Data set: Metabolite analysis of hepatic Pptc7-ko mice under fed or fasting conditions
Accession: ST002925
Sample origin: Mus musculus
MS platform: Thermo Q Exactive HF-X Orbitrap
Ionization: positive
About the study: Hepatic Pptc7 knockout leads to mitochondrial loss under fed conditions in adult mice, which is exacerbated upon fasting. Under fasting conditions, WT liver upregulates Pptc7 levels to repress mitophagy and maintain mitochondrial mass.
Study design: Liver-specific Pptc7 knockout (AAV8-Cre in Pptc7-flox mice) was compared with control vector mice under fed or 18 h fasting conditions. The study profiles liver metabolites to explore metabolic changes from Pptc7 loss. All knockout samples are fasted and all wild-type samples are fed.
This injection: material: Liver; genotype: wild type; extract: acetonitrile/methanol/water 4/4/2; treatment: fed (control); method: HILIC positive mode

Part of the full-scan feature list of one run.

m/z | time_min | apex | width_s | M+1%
368.137 | 11.43 | 8.1e5 | 6 | 17
376.197 | 11.43 | 7.2e5 | 6 | 19
225.207 | 11.43 | 7.2e5 | 17 | -
274.274 | 11.43 | 6.2e5 | 35 | -
157.170 | 11.43 | 4.3e5 | 16 | -
340.080 | 11.43 | 3.9e5 | 4 | -
231.086 | 11.43 | 3.4e5 | 5 | -
397.103 | 11.43 | 3.1e5 | 4 | -
272.018 | 11.43 | 3.0e5 | 35 | -
205.126 | 11.43 | 2.7e5 | 27 | -
312.141 | 11.43 | 2.3e5 | 5 | -
213.076 | 11.43 | 2.2e5 | 5 | -
207.088 | 11.43 | 2.2e5 | 7 | -
90.056 | 11.44 | 1.6e6 | 7 | -
291.373 | 11.44 | 8.4e5 | 4 | -
288.954 | 11.44 | 8.3e5 | 4 | -
266.124 | 11.44 | 7.1e5 | 7 | 14
118.123 | 11.44 | 5.6e5 | 33 | -
140.002 | 11.44 | 4.0e5 | 14 | -
134.118 | 11.45 | 8.5e5 | 26 | -
105.043 | 11.45 | 7.4e5 | 8 | -
205.053 | 11.45 | 4.5e5 | 6 | -
120.081 | 11.45 | 3.4e5 | 16 | -
145.050 | 11.45 | 2.6e5 | 6 | -
282.119 | 11.45 | 2.1e5 | 5 | -
304.139 | 11.46 | 6.5e5 | 5 | 15
529.987 | 11.46 | 6.4e5 | 9 | 12
165.051 | 11.47 | 1.3e6 | 12 | 11
101.071 | 11.47 | 5.9e5 | 6 | -
120.048 | 11.47 | 5.5e5 | 7 | -
570.999 | 11.47 | 3.1e5 | 6 | -
337.124 | 11.49 | 7.4e5 | 6 | 15
115.076 | 11.49 | 3.5e5 | 4 | -
96.081 | 11.49 | 3.4e5 | 4 | -
95.061 | 11.49 | 3.1e5 | 17 | -
324.059 | 11.50 | 2.1e6 | 4 | -
111.056 | 11.50 | 1.2e6 | 14 | -
721.507 | 11.50 | 8.7e5 | 19 | -
112.051 | 11.50 | 7.5e5 | 4 | -
157.074 | 11.50 | 6.3e5 | 11 | -
346.041 | 11.50 | 5.1e5 | 4 | -
170.081 | 11.50 | 3.6e5 | 4 | -
188.092 | 11.50 | 3.4e5 | 4 | -
249.072 | 11.50 | 3.2e5 | 6 | -
219.098 | 11.50 | 2.7e5 | 5 | -
794.548 | 11.50 | 2.6e5 | 3 | 51
182.032 | 11.50 | 2.5e5 | 17 | -
469.050 | 11.50 | 2.5e5 | 3 | -
227.114 | 11.50 | 2.4e5 | 5 | -
106.087 | 11.51 | 1.8e6 | 14 | -
108.056 | 11.51 | 5.4e5 | 11 | -
103.087 | 11.51 | 3.3e5 | 7 | -
685.435 | 11.51 | 2.8e5 | 12 | -
112.087 | 11.51 | 2.4e5 | 16 | -
92.071 | 11.51 | 2.2e5 | 11 | -
160.133 | 11.51 | 2.2e5 | 9 | -
100.087 | 11.52 | 2.9e6 | 14 | 5
289.151 | 11.52 | 7.0e5 | 5 | -
114.055 | 11.52 | 5.3e5 | 5 | -
314.123 | 11.53 | 1.9e6 | 5 | 14
109.029 | 11.53 | 1.9e6 | 4 | 7
283.019 | 11.53 | 7.7e5 | 5 | -
243.026 | 11.53 | 7.1e5 | 5 | -
116.107 | 11.53 | 4.5e5 | 33 | -
275.135 | 11.53 | 2.7e5 | 4 | -
96.045 | 11.53 | 2.3e5 | 12 | -
305.001 | 11.54 | 3.1e5 | 5 | -
83.061 | 11.55 | 2.5e6 | 21 | -
172.072 | 11.55 | 2.4e6 | 5 | 6
74.097 | 11.55 | 1.1e6 | 15 | -
105.043 | 11.55 | 1.1e6 | 9 | -
74.061 | 11.55 | 7.0e5 | 20 | -
124.087 | 11.55 | 6.8e5 | 13 | 10
144.982 | 11.55 | 6.3e5 | 16 | -
76.076 | 11.56 | 6.2e5 | 7 | -
276.441 | 11.56 | 4.8e5 | 3 | -
90.092 | 11.56 | 4.3e5 | 35 | -
230.248 | 11.56 | 4.1e5 | 19 | -
130.159 | 11.56 | 3.4e5 | 35 | -
146.980 | 11.56 | 3.1e5 | 16 | -
292.114 | 11.56 | 2.3e5 | 4 | -
273.037 | 11.58 | 1.6e6 | 3 | 8
313.029 | 11.58 | 1.5e6 | 4 | -
252.144 | 11.58 | 1.2e6 | 4 | 11
130.086 | 11.58 | 4.5e5 | 7 | -
255.027 | 11.58 | 4.2e5 | 4 | -
275.845 | 11.58 | 4.1e5 | 3 | -
275.025 | 11.58 | 3.5e5 | 4 | -
335.011 | 11.58 | 3.5e5 | 4 | -
217.071 | 11.58 | 2.5e5 | 4 | -
139.039 | 11.58 | 2.5e5 | 3 | -
220.118 | 11.59 | 6.0e5 | 4 | -
140.995 | 11.59 | 6.0e5 | 4 | -
292.139 | 11.59 | 4.8e5 | 5 | -
85.029 | 11.59 | 2.8e5 | 6 | -
354.121 | 11.59 | 2.7e5 | 4 | -
320.170 | 11.60 | 2.4e6 | 4 | 18
780.533 | 11.60 | 8.2e5 | 4 | 61
446.084 | 11.60 | 4.2e5 | 4 | -
336.140 | 11.60 | 3.2e5 | 6 | -
532.291 | 11.60 | 3.1e5 | 4 | 20
255.134 | 11.60 | 2.5e5 | 4 | -
676.088 | 11.60 | 2.2e5 | 2 | -
424.102 | 11.61 | 2.8e6 | 4 | 17
212.043 | 11.61 | 2.5e6 | 4 | 6
114.067 | 11.61 | 2.3e6 | 18 | 8
112.051 | 11.61 | 9.2e5 | 4 | -
142.086 | 11.61 | 8.4e5 | 4 | -
346.041 | 11.61 | 6.0e5 | 4 | -
247.129 | 11.61 | 5.1e5 | 4 | -
83.050 | 11.61 | 4.7e5 | 4 | -
119.084 | 11.61 | 3.5e5 | 4 | -
82.066 | 11.61 | 2.1e5 | 4 | -
234.025 | 11.61 | 2.1e5 | 4 | -
386.047 | 11.62 | 2.5e6 | 4 | 11
152.057 | 11.62 | 1.6e6 | 4 | -
120.066 | 11.62 | 1.4e6 | 4 | -
132.077 | 11.62 | 1.3e6 | 26 | -
247.094 | 11.62 | 1.1e6 | 5 | 11
727.123 | 11.62 | 9.3e5 | 2 | 27
229.118 | 11.62 | 6.2e5 | 4 | -
351.175 | 11.62 | 4.4e5 | 3 | -
157.097 | 11.62 | 4.3e5 | 3 | -
687.117 | 11.62 | 3.4e5 | 3 | -
358.162 | 11.62 | 2.5e5 | 3 | -
303.048 | 11.62 | 2.4e5 | 6 | -
102.055 | 11.62 | 2.3e5 | 33 | -
213.123 | 11.62 | 2.2e5 | 18 | -
749.104 | 11.62 | 2.1e5 | 2 | -
214.107 | 11.63 | 2.6e6 | 4 | 12
374.157 | 11.63 | 4.0e5 | 4 | -
98.984 | 11.63 | 3.1e5 | 4 | -
640.198 | 11.63 | 2.8e5 | 3 | -
442.042 | 11.63 | 2.7e5 | 3 | -
205.118 | 11.63 | 2.3e5 | 4 | -
299.121 | 11.64 | 9.9e5 | 4 | -
190.144 | 11.64 | 7.9e5 | 10 | -
340.160 | 11.64 | 4.9e5 | 6 | -
298.141 | 11.64 | 3.4e5 | 6 | -
247.166 | 11.64 | 3.2e5 | 8 | -
246.145 | 11.64 | 2.9e5 | 5 | -
326.123 | 11.65 | 1.2e6 | 10 | 23
234.053 | 11.65 | 6.4e5 | 5 | -
336.165 | 11.65 | 3.3e5 | 6 | -
621.168 | 11.65 | 3.2e5 | 4 | -
218.984 | 11.65 | 3.0e5 | 10 | -
318.076 | 11.66 | 7.2e5 | 5 | -
338.030 | 11.66 | 5.4e5 | 4 | -
86.097 | 11.66 | 4.2e5 | 5 | -
289.113 | 11.66 | 3.5e5 | 5 | -
332.331 | 11.66 | 2.3e5 | 27 | -
258.379 | 11.68 | 1.6e6 | 6 | -
184.073 | 11.68 | 1.4e6 | 6 | -
537.195 | 11.68 | 1.1e6 | 4 | -
296.066 | 11.68 | 8.8e5 | 4 | -
125.000 | 11.68 | 8.5e5 | 6 | -
400.051 | 11.68 | 5.5e5 | 4 | -
98.984 | 11.68 | 3.9e5 | 3 | -
256.008 | 11.68 | 3.0e5 | 5 | -
260.238 | 11.68 | 2.3e5 | 5 | -
540.122 | 11.68 | 2.2e5 | 4 | -
243.027 | 11.69 | 1.6e6 | 4 | -
374.145 | 11.69 | 1.0e6 | 4 | 16
414.065 | 11.69 | 1.0e6 | 7 | 17
362.083 | 11.69 | 2.6e5 | 5 | -
257.839 | 11.70 | 1.2e6 | 6 | -
175.108 | 11.70 | 8.8e5 | 4 | -
183.975 | 11.71 | 4.3e5 | 9 | -
380.155 | 11.71 | 4.0e5 | 8 | -
369.213 | 11.71 | 3.0e5 | 13 | -
263.124 | 11.71 | 2.4e5 | 4 | -
344.147 | 11.72 | 3.0e6 | 5 | 13
229.155 | 11.72 | 1.9e6 | 7 | 12
354.139 | 11.72 | 1.8e6 | 12 | 19
142.948 | 11.72 | 1.1e6 | 10 | -
116.071 | 11.72 | 8.2e5 | 16 | -
262.906 | 11.72 | 3.2e5 | 6 | -
142.086 | 11.73 | 1.1e6 | 5 | 8
357.213 | 11.73 | 8.4e5 | 19 | 18
288.253 | 11.73 | 7.7e5 | 9 | 16
708.512 | 11.73 | 5.9e5 | 7 | 50
157.061 | 11.73 | 4.9e5 | 10 | -
146.019 | 11.73 | 4.3e5 | 24 | -
750.522 | 11.73 | 2.6e5 | 6 | 49
125.071 | 11.73 | 2.3e5 | 24 | -
130.050 | 11.74 | 1.3e6 | 5 | -
144.982 | 11.74 | 6.2e5 | 10 | -
191.066 | 11.74 | 5.8e5 | 4 | -
159.113 | 11.74 | 4.6e5 | 5 | -
186.995 | 11.74 | 2.1e5 | 12 | -
176.128 | 11.74 | 2.1e5 | 9 | -
83.061 | 11.76 | 2.2e6 | 21 | -
111.056 | 11.76 | 9.2e5 | 9 | 7
775.212 | 11.76 | 3.8e5 | 6 | 36
460.269 | 11.76 | 3.6e5 | 22 | 29
146.980 | 11.76 | 2.9e5 | 8 | -
689.211 | 11.76 | 2.3e5 | 6 | 38
74.097 | 11.77 | 1.0e6 | 19 | -
104.071 | 11.77 | 6.5e5 | 7 | -
124.087 | 11.77 | 6.4e5 | 9 | -
101.071 | 11.77 | 5.9e5 | 15 | -
130.050 | 11.78 | 1.4e6 | 3 | 9
104.993 | 11.78 | 1.2e6 | 24 | -
116.071 | 11.78 | 8.5e5 | 3 | -
353.119 | 11.78 | 4.1e5 | 6 | -
444.032 | 11.78 | 3.9e5 | 7 | -
339.122 | 11.78 | 3.8e5 | 5 | 14
120.048 | 11.78 | 3.6e5 | 5 | -
69.045 | 11.78 | 3.4e5 | 11 | -
368.041 | 11.78 | 3.0e5 | 4 | -
120.081 | 11.78 | 2.7e5 | 11 | -
225.016 | 11.79 | 2.8e6 | 4 | 6
127.039 | 11.79 | 2.0e6 | 4 | 7
283.019 | 11.79 | 1.8e6 | 3 | 6
243.026 | 11.79 | 1.4e6 | 4 | 6
278.063 | 11.79 | 1.2e6 | 4 | -
207.005 | 11.79 | 9.9e5 | 4 | -
98.985 | 11.79 | 7.5e5 | 4 | -
140.011 | 11.79 | 7.0e5 | 4 | -
309.129 | 11.79 | 6.4e5 | 9 | -
429.187 | 11.79 | 6.4e5 | 4 | 28
521.067 | 11.79 | 5.0e5 | 3 | -
556.138 | 11.79 | 4.5e5 | 4 | -
314.136 | 11.79 | 4.1e5 | 5 | -
305.001 | 11.79 | 3.9e5 | 3 | -
654.186 | 11.79 | 3.7e5 | 3 | -
109.029 | 11.79 | 3.1e5 | 4 | -
260.869 | 11.79 | 3.0e5 | 5 | -
261.417 | 11.79 | 3.0e5 | 5 | -
249.144 | 11.79 | 2.8e5 | 5 | -
108.056 | 11.80 | 6.5e5 | 8 | -
360.142 | 11.80 | 4.7e5 | 4 | -
148.097 | 11.80 | 3.6e5 | 9 | -
298.993 | 11.80 | 3.4e5 | 4 | -
138.058 | 11.81 | 2.0e6 | 6 | 4
106.087 | 11.81 | 1.4e6 | 7 | -
229.118 | 11.81 | 9.0e5 | 9 | 13
286.140 | 11.81 | 5.4e5 | 6 | 19
129.066 | 11.81 | 3.4e5 | 5 | -
171.113 | 11.81 | 2.9e5 | 7 | -
189.123 | 11.81 | 2.8e5 | 6 | -
110.072 | 11.82 | 2.7e6 | 7 | 6
511.097 | 11.82 | 7.9e5 | 5 | 18
134.118 | 11.82 | 6.6e5 | 5 | -
120.048 | 11.82 | 6.6e5 | 4 | -
212.095 | 11.82 | 4.6e5 | 7 | 23
157.074 | 11.82 | 3.0e5 | 7 | -
305.145 | 11.82 | 2.5e5 | 5 | -
307.083 | 11.83 | 2.6e6 | 3 | 28
360.129 | 11.83 | 1.7e6 | 4 | 16
527.071 | 11.83 | 4.9e5 | 3 | -
673.071 | 11.83 | 4.5e5 | 5 | 31
691.063 | 11.83 | 3.3e5 | 7 | 30
233.113 | 11.83 | 2.8e5 | 4 | -
316.103 | 11.83 | 2.6e5 | 4 | -
262.129 | 11.83 | 2.4e5 | 3 | -
116.071 | 11.85 | 1.9e6 | 5 | 5
280.139 | 11.85 | 1.8e6 | 3 | 11
744.083 | 11.85 | 1.2e6 | 3 | 30
170.092 | 11.85 | 1.1e6 | 8 | -
247.129 | 11.85 | 7.8e5 | 4 | 11
242.115 | 11.85 | 7.5e5 | 3 | -
484.117 | 11.85 | 6.4e5 | 3 | 16
380.203 | 11.85 | 4.7e5 | 3 | -
707.035 | 11.85 | 4.3e5 | 3 | 43
568.138 | 11.85 | 4.3e5 | 4 | 18
241.155 | 11.85 | 3.9e5 | 13 | 18
565.138 | 11.85 | 3.1e5 | 4 | 25
166.086 | 11.85 | 2.8e5 | 7 | -
657.124 | 11.85 | 2.5e5 | 5 | 23
294.155 | 11.85 | 2.2e5 | 4 | -
296.066 | 11.86 | 1.9e6 | 5 | 9
98.061 | 11.86 | 7.9e5 | 3 | -
130.086 | 11.86 | 6.6e5 | 3 | -
225.207 | 11.86 | 6.2e5 | 13 | 15
250.051 | 11.86 | 6.1e5 | 4 | -
561.198 | 11.86 | 5.4e5 | 3 | 33
199.999 | 11.86 | 3.0e5 | 6 | -
100.087 | 11.87 | 2.1e6 | 13 | 5
231.170 | 11.87 | 9.3e5 | 5 | 12
673.098 | 11.87 | 6.9e5 | 3 | 22
157.170 | 11.87 | 2.6e5 | 11 | -
689.071 | 11.88 | 9.4e5 | 4 | 23
711.054 | 11.88 | 2.6e5 | 4 | 31
727.027 | 11.89 | 3.5e5 | 4 | 24
96.928 | 11.89 | 2.1e5 | 2 | -
311.102 | 11.91 | 2.0e6 | 4 | 9
349.058 | 11.93 | 8.4e5 | 4 | 10
387.014 | 11.93 | 3.4e5 | 4 | -
291.130 | 11.94 | 2.8e5 | 5 | -
81.988 | 11.95 | 5.8e5 | 5 | -
176.894 | 11.95 | 4.9e5 | 13 | -
348.785 | 11.97 | 2.2e5 | 9 | -
156.042 | 11.98 | 1.2e6 | 16 | 6
200.068 | 11.98 | 9.7e5 | 9 | 10
137.044 | 11.98 | 4.8e5 | 7 | -
152.022 | 11.98 | 4.5e5 | 12 | -
212.852 | 12.00 | 2.5e6 | 11 | -
250.051 | 12.00 | 1.7e6 | 8 | 8
453.167 | 12.00 | 9.6e5 | 16 | 24
250.884 | 12.00 | 8.3e5 | 11 | -
310.829 | 12.00 | 6.4e5 | 9 | -
348.028 | 12.00 | 6.4e5 | 7 | -
214.850 | 12.00 | 5.5e5 | 10 | -
799.387 | 12.00 | 4.9e5 | 8 | 56
484.794 | 12.00 | 4.9e5 | 8 | -
408.806 | 12.00 | 4.8e5 | 6 | -
231.988 | 12.00 | 4.3e5 | 8 | -
531.824 | 12.00 | 3.6e5 | 6 | 42
392.906 | 12.00 | 3.2e5 | 8 | -
386.817 | 12.00 | 2.7e5 | 8 | -
486.792 | 12.00 | 2.5e5 | 6 | -
446.783 | 12.00 | 2.4e5 | 8 | -
506.783 | 12.00 | 2.4e5 | 6 | -
446.763 | 12.00 | 2.2e5 | 6 | -
372.829 | 12.02 | 1.8e6 | 6 | 5
237.892 | 12.02 | 1.3e6 | 8 | 4
394.043 | 12.02 | 1.0e6 | 6 | 10
724.802 | 12.02 | 1.0e6 | 4 | 18
470.806 | 12.02 | 8.3e5 | 6 | -
335.868 | 12.02 | 8.2e5 | 7 | 22
318.879 | 12.02 | 6.1e5 | 6 | -
434.867 | 12.02 | 5.4e5 | 6 | -
141.913 | 12.02 | 4.8e5 | 11 | -
582.771 | 12.02 | 4.6e5 | 6 | -
433.846 | 12.02 | 4.6e5 | 6 | 20
486.838 | 12.02 | 3.4e5 | 6 | -
472.804 | 12.02 | 3.4e5 | 6 | -
582.717 | 12.02 | 3.1e5 | 7 | -
348.807 | 12.02 | 3.1e5 | 9 | -
778.725 | 12.02 | 3.0e5 | 5 | 23
530.827 | 12.02 | 3.0e5 | 4 | -
824.778 | 12.02 | 2.7e5 | 4 | -
680.748 | 12.02 | 2.6e5 | 5 | -
642.738 | 12.02 | 2.6e5 | 6 | -
114.893 | 12.02 | 2.6e5 | 11 | -
166.951 | 12.02 | 2.6e5 | 9 | -
138.920 | 12.02 | 2.5e5 | 11 | -
764.738 | 12.02 | 2.4e5 | 6 | -
668.760 | 12.02 | 2.2e5 | 5 | -
492.020 | 12.02 | 2.1e5 | 6 | -
290.884 | 12.03 | 2.7e6 | 8 | 6
336.890 | 12.03 | 1.5e6 | 6 | 9
238.913 | 12.03 | 1.3e6 | 7 | 6
140.936 | 12.03 | 1.0e6 | 9 | -
112.896 | 12.03 | 8.8e5 | 12 | -
334.873 | 12.03 | 5.9e5 | 7 | -
666.760 | 12.03 | 4.3e5 | 6 | -
544.761 | 12.03 | 4.2e5 | 8 | 21
122.925 | 12.03 | 4.1e5 | 10 | -
822.779 | 12.03 | 3.9e5 | 5 | -
192.907 | 12.03 | 3.5e5 | 8 | -
568.782 | 12.03 | 2.9e5 | 5 | -
629.801 | 12.03 | 2.5e5 | 6 | 59
808.803 | 12.03 | 2.3e5 | 5 | -
96.928 | 12.04 | 1.1e6 | 11 | -
532.845 | 12.04 | 6.1e5 | 5 | -
630.825 | 12.04 | 4.0e5 | 4 | -
552.809 | 12.04 | 3.7e5 | 6 | -
220.901 | 12.04 | 3.4e5 | 6 | -
294.930 | 12.04 | 2.8e5 | 13 | -
137.333 | 12.04 | 2.3e5 | 8 | -
418.893 | 12.04 | 2.3e5 | 7 | -
748.763 | 12.04 | 2.3e5 | 5 | -
136.549 | 12.04 | 2.2e5 | 4 | -
234.682 | 12.04 | 2.1e5 | 8 | -
610.852 | 12.05 | 2.6e6 | 5 | 13
708.829 | 12.05 | 9.1e5 | 5 | 15
454.832 | 12.05 | 5.1e5 | 7 | -
806.805 | 12.05 | 4.0e5 | 5 | -
650.787 | 12.05 | 3.2e5 | 6 | -
308.850 | 12.05 | 2.9e5 | 6 | -
516.871 | 12.05 | 2.9e5 | 5 | -
470.864 | 12.05 | 2.8e5 | 6 | -
302.905 | 12.05 | 2.3e5 | 7 | -
566.798 | 12.05 | 2.1e5 | 7 | -
294.855 | 12.06 | 2.5e5 | 11 | -
790.831 | 12.06 | 2.4e5 | 4 | -
274.910 | 12.07 | 1.7e6 | 8 | 4
594.878 | 12.07 | 1.5e6 | 6 | 13
356.855 | 12.07 | 9.1e5 | 8 | -
692.855 | 12.07 | 4.8e5 | 6 | 19
319.895 | 12.07 | 4.2e5 | 8 | -
320.916 | 12.07 | 3.4e5 | 8 | -
417.872 | 12.07 | 2.3e5 | 8 | -
496.901 | 12.08 | 2.8e6 | 6 | 13
214.084 | 12.08 | 3.6e5 | 4 | -
358.853 | 12.08 | 2.3e5 | 8 | -
634.812 | 12.08 | 2.2e5 | 6 | -
378.069 | 12.08 | 2.1e5 | 5 | -
578.904 | 12.10 | 1.2e6 | 5 | 15
196.878 | 12.10 | 8.5e5 | 8 | -
676.881 | 12.10 | 4.6e5 | 6 | 18
438.858 | 12.10 | 4.3e5 | 5 | -
221.918 | 12.10 | 3.2e5 | 8 | -
618.838 | 12.10 | 2.4e5 | 4 | -
536.835 | 12.10 | 2.2e5 | 6 | -
480.927 | 12.11 | 3.0e6 | 6 | 12
562.930 | 12.11 | 1.4e6 | 6 | 14
340.881 | 12.11 | 1.2e6 | 5 | 5
